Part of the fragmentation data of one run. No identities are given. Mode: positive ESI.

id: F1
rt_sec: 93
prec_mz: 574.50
peak_mz: [80.948, 160.035, 164.031, 191.041, 196.867, 198.865, 200.861, 203.054, 206.894, 208.893, 216.925, 226.954, 232.104, 254.826, 256.823, 258.819, 280.094, 338.922, 372.741, 374.738, 376.929, 382.767]
h: [299, 524, 307, 714, 741, 845, 365, 626, 431, 276, 732, 306, 377, 732, 999, 592, 369, 455, 466, 389, 280, 276]

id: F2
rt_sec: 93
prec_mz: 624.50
peak_mz: [160.037, 191.042, 196.866, 198.864, 203.054, 206.895, 216.923, 218.923, 226.951, 232.105, 254.825, 256.822, 258.819, 266.851, 280.092, 338.922, 372.736, 374.734, 383.117, 430.697, 432.698, 434.691]
h: [309, 660, 388, 380, 828, 280, 613, 225, 258, 225, 720, 999, 470, 227, 349, 300, 319, 260, 289, 440, 463, 265]

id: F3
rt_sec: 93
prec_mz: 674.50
peak_mz: [160.034, 191.040, 196.865, 198.863, 203.053, 216.924, 220.068, 226.949, 254.825, 256.821, 258.817, 280.092, 306.964, 314.778, 316.776, 372.737, 374.736, 383.118, 430.696, 432.691, 488.650, 492.652]
h: [143, 357, 172, 165, 999, 344, 161, 195, 223, 407, 273, 183, 144, 281, 167, 220, 170, 244, 154, 147, 267, 195]

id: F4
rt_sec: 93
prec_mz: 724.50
peak_mz: [191.041, 203.053, 204.055, 216.923, 219.027, 226.949, 254.824, 256.821, 258.817, 280.093, 370.741, 372.738, 374.733, 383.118, 402.821, 430.696, 432.692, 528.769, 538.795, 542.789, 548.610, 550.609]
h: [137, 999, 87, 153, 96, 72, 87, 168, 73, 75, 81, 125, 118, 310, 64, 99, 104, 69, 74, 79, 110, 88]

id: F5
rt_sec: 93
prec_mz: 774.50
peak_mz: [191.043, 203.054, 204.057, 219.029, 256.822, 383.118, 384.120, 428.701, 430.698, 432.696, 434.694, 488.653, 490.655, 492.653, 548.612, 604.573, 606.572, 608.568, 610.563, 612.754, 664.528, 666.529]
h: [87, 999, 106, 107, 108, 541, 102, 86, 197, 201, 93, 125, 131, 105, 109, 102, 154, 138, 97, 95, 91, 111]

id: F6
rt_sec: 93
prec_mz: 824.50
peak_mz: [191.043, 203.054, 204.057, 219.029, 280.093, 383.119, 384.123, 430.699, 432.699, 488.657, 490.655, 546.621, 548.613, 636.659, 646.685, 662.528, 664.532, 666.524, 668.534, 780.447, 782.453, 784.439]
h: [104, 999, 97, 118, 90, 543, 113, 100, 78, 137, 92, 94, 86, 89, 83, 126, 196, 135, 99, 121, 168, 134]

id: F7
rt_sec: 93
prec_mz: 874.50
peak_mz: [191.042, 203.054, 204.057, 219.029, 280.093, 383.120, 384.122, 490.651, 678.533, 682.501, 686.579, 716.656, 778.459, 780.442, 782.450, 784.444, 796.432, 798.418, 859.551, 861.570, 863.537, 865.533]
h: [138, 999, 130, 129, 94, 592, 147, 95, 127, 119, 92, 97, 104, 165, 242, 174, 90, 106, 110, 110, 129, 88]

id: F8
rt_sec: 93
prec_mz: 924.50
peak_mz: [191.041, 203.053, 204.057, 219.026, 280.091, 383.118, 384.121, 546.612, 548.607, 608.564, 722.483, 724.476, 726.485, 780.441, 782.445, 784.421, 786.434, 788.440, 796.419, 798.422, 800.428, 904.564]
h: [125, 999, 119, 167, 109, 665, 115, 120, 133, 119, 139, 194, 176, 215, 154, 165, 125, 133, 115, 162, 113, 135]

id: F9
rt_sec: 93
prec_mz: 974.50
peak_mz: [191.039, 203.052, 219.026, 383.114, 664.526, 778.443, 780.432, 782.435, 784.436, 786.432, 788.423, 794.418, 796.421, 798.410, 800.420, 810.548, 954.309, 954.535, 956.313, 958.316, 962.310, 972.599]
h: [193, 999, 175, 747, 198, 297, 423, 533, 445, 243, 178, 158, 279, 295, 236, 136, 142, 137, 229, 193, 135, 138]

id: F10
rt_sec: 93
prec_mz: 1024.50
peak_mz: [191.040, 203.054, 219.026, 280.092, 383.115, 384.124, 664.535, 778.446, 780.442, 782.446, 784.443, 786.435, 788.453, 794.441, 796.423, 798.414, 800.414, 802.429, 842.611, 864.551, 892.549, 924.510]
h: [106, 999, 232, 96, 949, 182, 123, 207, 512, 477, 395, 209, 116, 101, 226, 225, 180, 138, 97, 98, 127, 88]

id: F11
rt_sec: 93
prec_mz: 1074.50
peak_mz: [191.041, 203.053, 219.026, 383.115, 780.448, 782.443, 784.434, 786.439, 796.434, 798.416, 802.456, 861.539, 888.565, 892.542, 956.334, 958.317, 960.320, 1055.405, 1062.405, 1064.414, 1066.419, 1070.415]
h: [259, 999, 258, 655, 614, 615, 452, 363, 264, 324, 370, 270, 306, 284, 303, 326, 285, 300, 290, 276, 417, 412]

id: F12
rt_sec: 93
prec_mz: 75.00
peak_mz: [55.055, 56.050, 57.057, 58.066, 59.060, 60.045, 61.040, 70.066]
h: [78, 65, 30, 409, 927, 999, 441, 301]

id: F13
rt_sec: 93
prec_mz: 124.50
peak_mz: [55.055, 56.050, 58.065, 59.072, 60.045, 60.081, 61.040, 70.065, 71.067, 72.082, 80.948, 82.027, 83.061, 84.045, 86.070, 90.056, 104.108, 114.067, 116.071, 117.069, 118.087, 119.089]
h: [67, 59, 467, 240, 97, 61, 59, 999, 94, 107, 43, 38, 51, 119, 42, 64, 101, 132, 146, 41, 497, 51]

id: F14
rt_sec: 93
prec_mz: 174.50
peak_mz: [58.064, 59.061, 60.080, 70.064, 80.947, 84.080, 85.027, 100.074, 102.091, 103.038, 110.071, 116.070, 118.086, 127.038, 130.087, 143.118, 145.050, 157.098, 160.097, 162.112, 163.116, 171.079]
h: [113, 212, 256, 656, 146, 484, 405, 140, 225, 314, 103, 164, 986, 94, 355, 373, 166, 419, 111, 999, 192, 181]

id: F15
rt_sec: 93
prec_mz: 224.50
peak_mz: [59.060, 61.039, 70.064, 80.947, 82.944, 90.976, 104.992, 113.106, 114.065, 127.123, 144.101, 149.024, 157.098, 160.034, 162.050, 191.040, 203.052, 204.056, 205.059, 205.158, 210.121, 211.151]
h: [40, 49, 44, 181, 62, 136, 98, 48, 31, 89, 35, 32, 59, 61, 39, 58, 999, 316, 71, 55, 38, 37]

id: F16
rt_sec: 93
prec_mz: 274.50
peak_mz: [80.947, 82.944, 90.976, 96.921, 104.991, 116.991, 135.004, 149.023, 150.025, 158.963, 160.034, 161.034, 162.049, 165.014, 191.041, 203.053, 204.057, 205.058, 216.923, 221.017, 225.036, 232.105]
h: [423, 152, 94, 37, 210, 60, 107, 285, 40, 35, 195, 44, 88, 188, 36, 999, 174, 46, 40, 52, 183, 63]

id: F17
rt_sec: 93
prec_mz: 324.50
peak_mz: [80.947, 82.944, 90.975, 104.992, 136.047, 138.052, 138.904, 140.903, 154.969, 158.963, 160.034, 162.049, 164.029, 172.978, 191.039, 203.051, 204.056, 216.922, 232.103, 233.000, 280.091, 301.138]
h: [284, 95, 64, 48, 150, 57, 88, 62, 45, 66, 198, 79, 61, 71, 129, 999, 183, 83, 46, 45, 39, 53]

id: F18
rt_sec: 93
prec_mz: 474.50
peak_mz: [80.947, 160.033, 162.048, 191.040, 196.863, 198.861, 203.051, 206.894, 216.922, 218.920, 225.032, 226.950, 254.823, 256.819, 258.815, 280.961, 312.781, 314.779, 316.775, 318.967, 320.967, 341.015]
h: [354, 482, 167, 484, 419, 431, 999, 197, 660, 235, 168, 300, 256, 444, 195, 161, 235, 353, 237, 364, 176, 155]

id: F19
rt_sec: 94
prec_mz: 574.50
peak_mz: [80.947, 160.034, 191.040, 196.864, 198.861, 203.051, 206.894, 216.921, 218.918, 232.100, 254.822, 256.820, 258.816, 280.089, 335.912, 338.919, 340.915, 372.737, 374.735, 376.927, 378.927, 392.797]
h: [276, 430, 547, 709, 806, 500, 346, 537, 231, 283, 732, 999, 556, 267, 260, 457, 227, 590, 457, 482, 465, 247]

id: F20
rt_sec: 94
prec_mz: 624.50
peak_mz: [160.034, 191.040, 196.863, 198.861, 203.052, 206.892, 208.888, 216.922, 220.065, 226.951, 232.103, 254.824, 256.820, 258.817, 280.094, 314.778, 338.918, 372.736, 374.735, 430.693, 432.692, 610.182]
h: [277, 648, 381, 473, 986, 277, 239, 588, 257, 257, 223, 813, 999, 556, 234, 235, 432, 300, 187, 416, 324, 187]

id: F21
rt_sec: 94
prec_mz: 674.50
peak_mz: [191.040, 196.865, 198.861, 203.052, 216.921, 226.950, 254.822, 256.821, 258.819, 280.089, 314.779, 316.775, 372.736, 374.737, 383.117, 432.693, 488.654, 490.652, 492.842, 494.844, 496.839, 657.221]
h: [254, 119, 125, 999, 221, 121, 213, 304, 161, 154, 243, 118, 177, 126, 348, 134, 193, 218, 147, 181, 139, 124]

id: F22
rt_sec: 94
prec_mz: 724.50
peak_mz: [191.041, 203.052, 204.056, 216.923, 219.027, 232.103, 254.824, 256.822, 258.816, 280.092, 370.745, 372.739, 374.735, 383.115, 430.697, 432.692, 528.773, 546.610, 548.614, 550.606, 554.782, 714.669]
h: [188, 999, 121, 182, 117, 85, 123, 170, 94, 119, 102, 163, 131, 407, 125, 118, 86, 109, 143, 123, 89, 84]

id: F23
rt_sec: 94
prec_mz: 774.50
peak_mz: [191.040, 203.053, 219.026, 256.820, 280.091, 372.740, 374.732, 383.116, 430.697, 432.696, 488.655, 546.613, 548.605, 550.607, 604.568, 606.566, 608.564, 610.562, 662.531, 664.518, 666.520, 722.486]
h: [171, 999, 136, 131, 118, 116, 133, 448, 225, 195, 171, 153, 200, 126, 187, 306, 233, 156, 136, 151, 214, 142]

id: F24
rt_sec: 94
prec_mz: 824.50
peak_mz: [191.038, 203.050, 204.055, 219.025, 256.818, 383.114, 384.119, 430.692, 488.653, 546.609, 548.607, 606.571, 658.685, 662.521, 664.524, 666.517, 668.520, 778.443, 780.437, 782.439, 784.436, 810.517]
h: [97, 999, 97, 128, 82, 590, 103, 106, 166, 82, 109, 93, 84, 114, 216, 181, 101, 101, 124, 179, 116, 82]

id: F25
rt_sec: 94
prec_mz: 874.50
peak_mz: [191.040, 203.051, 204.054, 219.025, 280.092, 383.115, 384.119, 490.651, 672.712, 676.547, 680.512, 716.655, 778.442, 780.440, 782.434, 784.429, 796.427, 798.420, 832.579, 852.806, 857.641, 861.527]
h: [93, 999, 103, 124, 77, 735, 126, 79, 83, 65, 79, 70, 95, 127, 134, 140, 68, 82, 108, 76, 65, 126]

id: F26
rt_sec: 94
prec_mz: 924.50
peak_mz: [203.052, 219.024, 383.114, 384.117, 546.608, 548.608, 550.604, 608.567, 722.481, 724.473, 780.442, 782.435, 784.437, 786.437, 788.439, 794.422, 798.410, 800.420, 900.596, 904.529, 908.577, 916.625]
h: [999, 148, 790, 150, 132, 132, 109, 97, 158, 168, 110, 116, 117, 102, 100, 102, 116, 99, 115, 111, 127, 97]

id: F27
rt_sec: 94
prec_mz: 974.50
peak_mz: [191.038, 203.052, 219.024, 383.116, 384.118, 606.562, 666.530, 778.444, 780.445, 782.436, 784.435, 786.433, 788.630, 796.416, 798.416, 800.413, 802.416, 864.509, 873.543, 954.310, 958.325, 963.620]
h: [132, 944, 190, 999, 116, 129, 115, 194, 363, 328, 303, 270, 130, 229, 241, 175, 117, 118, 131, 118, 128, 128]

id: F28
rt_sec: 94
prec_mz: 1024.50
peak_mz: [191.040, 203.052, 219.024, 383.113, 384.115, 666.530, 778.441, 780.438, 782.439, 784.435, 786.426, 788.428, 794.439, 796.413, 798.401, 800.409, 802.401, 834.567, 1005.616, 1008.435, 1016.268, 1020.463]
h: [99, 913, 157, 999, 175, 96, 312, 413, 502, 409, 247, 192, 112, 223, 348, 269, 111, 113, 112, 96, 108, 128]

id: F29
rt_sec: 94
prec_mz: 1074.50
peak_mz: [191.041, 203.054, 219.026, 383.117, 384.122, 778.449, 780.444, 782.447, 784.443, 786.443, 788.438, 790.814, 796.419, 798.429, 800.418, 859.527, 861.536, 906.545, 945.583, 966.565, 1054.405, 1054.586]
h: [96, 791, 171, 999, 211, 98, 230, 290, 174, 118, 116, 92, 136, 152, 141, 99, 112, 92, 90, 97, 93, 98]

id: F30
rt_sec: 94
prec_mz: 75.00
peak_mz: [53.001, 55.052, 56.049, 57.056, 58.064, 59.059, 60.043, 61.039, 68.050, 69.039, 70.064, 72.079]
h: [47, 56, 58, 57, 321, 907, 999, 367, 31, 32, 266, 65]

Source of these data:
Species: Homo sapiens
MS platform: TripleTOF 5600+
Study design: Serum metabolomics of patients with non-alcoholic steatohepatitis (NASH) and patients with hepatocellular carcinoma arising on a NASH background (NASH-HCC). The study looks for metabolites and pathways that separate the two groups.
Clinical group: NASH with hepatocellular carcinoma
Method: SWATH positive mode
Material: serum
Project: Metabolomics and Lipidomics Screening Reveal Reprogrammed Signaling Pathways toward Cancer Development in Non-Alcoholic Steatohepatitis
